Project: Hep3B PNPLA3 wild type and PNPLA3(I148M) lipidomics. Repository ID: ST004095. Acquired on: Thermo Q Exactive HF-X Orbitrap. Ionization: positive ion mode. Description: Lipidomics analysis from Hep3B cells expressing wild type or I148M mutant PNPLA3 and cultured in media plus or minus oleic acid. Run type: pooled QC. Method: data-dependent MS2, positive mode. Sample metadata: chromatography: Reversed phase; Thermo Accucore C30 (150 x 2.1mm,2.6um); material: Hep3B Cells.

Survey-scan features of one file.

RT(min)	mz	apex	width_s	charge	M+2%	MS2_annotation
20.52	836.7689	3.2e8	5	1	18
20.52	1771.5649	3.3e6	5	1	63
20.53	950.8155	7.4e7	5	1	-
20.53	537.4868	1.5e7	5	1	7
20.53	552.5057	5.5e6	5	1	-
20.53	909.7899	4.1e6	3	1	-
20.55	810.7531	7.6e7	4	1	17
20.55	924.7999	5.2e7	4	1	-	C59H102O6 [M+NH4]+
20.55	914.8157	3.6e7	6	1	-	TG 55:4, C58H104O6 [M+NH4]+
20.57	1002.8467	1.5e7	4	1	-
20.57	969.9672	3.8e6	4	-	-
20.57	987.8485	3.7e6	6	-	-
20.58	978.8470	4.9e8	5	1	26	TG 60:7, C63H108O6 [M+NH4]+
20.58	679.5648	2.0e7	5	1	14
20.58	1006.8774	1.7e7	4	1	29
20.58	961.8203	1.2e7	4	1	24
20.60	1913.6470	3.9e6	4	1	81
20.61	952.8316	4.3e8	4	1	24	TG 58:6, C61H106O6 [M+NH4]+
20.61	935.8048	1.2e7	4	1	26
20.61	957.7863	3.2e6	4	1	25
20.62	653.5494	1.2e7	4	1	15
20.62	961.4760	4.1e6	4	-	-
20.62	944.3036	3.9e6	4	-	-
20.62	983.8730	3.1e6	11	-	-
20.64	850.7847	4.6e7	3	1	17
20.64	940.8312	1.9e7	4	1	26
20.64	926.8159	1.7e8	5	1	23
20.64	714.6172	1.4e7	3	1	17	CE 22:6, C49H76O2 [M+NH4]+
20.64	369.3510	1.1e7	3	1	-
20.64	1004.8622	1.1e7	4	1	-	TG 62:8, C65H110O6 [M+NH4]+
20.64	909.7880	4.3e6	4	-	-
20.66	824.7678	4.1e6	4	1	28
20.66	1599.4007	3.5e6	2	1	83
20.67	907.7707	5.2e6	6	1	-
20.67	1811.6004	3.8e6	3	1	99
20.68	930.8468	4.9e7	5	1	-
20.68	605.5405	2.3e7	7	-	-
20.68	944.8631	4.7e6	4	1	25
20.68	910.7883	1.7e7	6	1	-
20.68	895.9394	1.0e7	5	-	-
20.68	958.8821	7.7e6	5	1	26
20.68	896.9277	3.6e6	5	-	-
20.68	912.8222	3.5e6	5	-	-
20.69	902.8160	1.5e9	6	1	22
20.69	894.9495	1.7e7	5	-	-
20.69	885.7892	5.8e6	6	1	28	C57H104O6 [M+H]+
20.70	603.5338	2.4e8	7	1	-
20.70	1787.5985	4.1e7	5	1	82
20.70	932.8571	1.0e7	7	1	-
20.70	606.5436	4.3e6	6	-	-
20.71	900.8013	6.8e6	5	-	-
20.71	1761.5832	4.1e7	4	1	77
20.73	869.2688	1.1e7	5	-	-
20.73	885.4470	6.6e6	5	-	-
20.74	859.7724	4.2e6	5	1	-	C55H102O6 [M+H]+
20.74	214.5685	3.3e6	6	-	-
20.75	876.8004	1.1e9	6	1	21	TG 52:2, C55H102O6 [M+NH4]+
20.75	1735.5679	3.6e7	4	1	75
20.75	884.4298	1.1e7	5	-	-
20.75	870.2587	6.9e6	5	-	-
20.75	577.5182	2.1e8	6	1	10
20.76	1709.5521	3.0e7	4	1	73
20.77	858.0759	7.9e6	5	-	-
20.77	843.5864	7.7e6	5	-	-
20.77	859.0925	4.3e6	5	-	-
20.77	881.7557	3.1e6	6	-	-
20.78	850.7848	1.0e9	5	1	19
20.78	1683.5362	2.3e7	4	1	85
20.78	880.8181	1.1e7	8	-	-
20.78	844.5760	4.6e6	5	-	-
20.78	907.8478	3.7e6	7	-	-
20.78	214.5641	3.3e6	7	-	-
20.78	855.7407	3.2e6	7	1	-
20.81	551.5026	1.5e8	5	1	9
20.81	1657.5201	2.0e7	3	1	67
20.81	1631.5047	9.9e6	3	1	71
20.81	881.8313	3.5e6	5	-	-
20.82	824.7691	5.9e8	4	1	17
20.82	549.4870	1.0e7	6	1	-	C35H66O5 [M+H-H2O]+
20.82	629.5495	8.3e6	9	-	-
20.82	523.4712	6.3e6	4	1	-	C33H64O5 [M+H-H2O]+
20.82	606.5530	5.3e6	6	1	-
20.82	302.7911	3.0e6	3	-	-
20.82	978.8473	5.1e6	5	1	-
20.82	831.7280	4.9e6	5	-	-
20.82	817.8961	4.5e6	5	-	-
20.82	829.7233	3.1e6	4	1	-
20.84	580.5372	7.1e6	6	1	-
20.84	630.5530	3.5e6	8	-	-
20.85	952.8314	1.3e7	4	1	-
20.85	966.8472	7.9e6	5	1	28
20.85	575.5024	7.2e6	9	1	-
20.85	601.5183	6.3e6	5	1	-
20.85	914.8162	3.5e6	5	1	-	C58H104O6 [M+NH4]+
20.88	926.8164	6.2e6	4	1	-	C59H104O6 [M+NH4]+
20.88	888.8004	4.7e6	4	1	-
20.88	566.5216	4.1e6	5	1	-
20.89	940.8309	8.4e6	7	-	-
20.89	681.5804	6.6e6	5	1	17
20.89	1009.8962	4.2e6	4	1	23
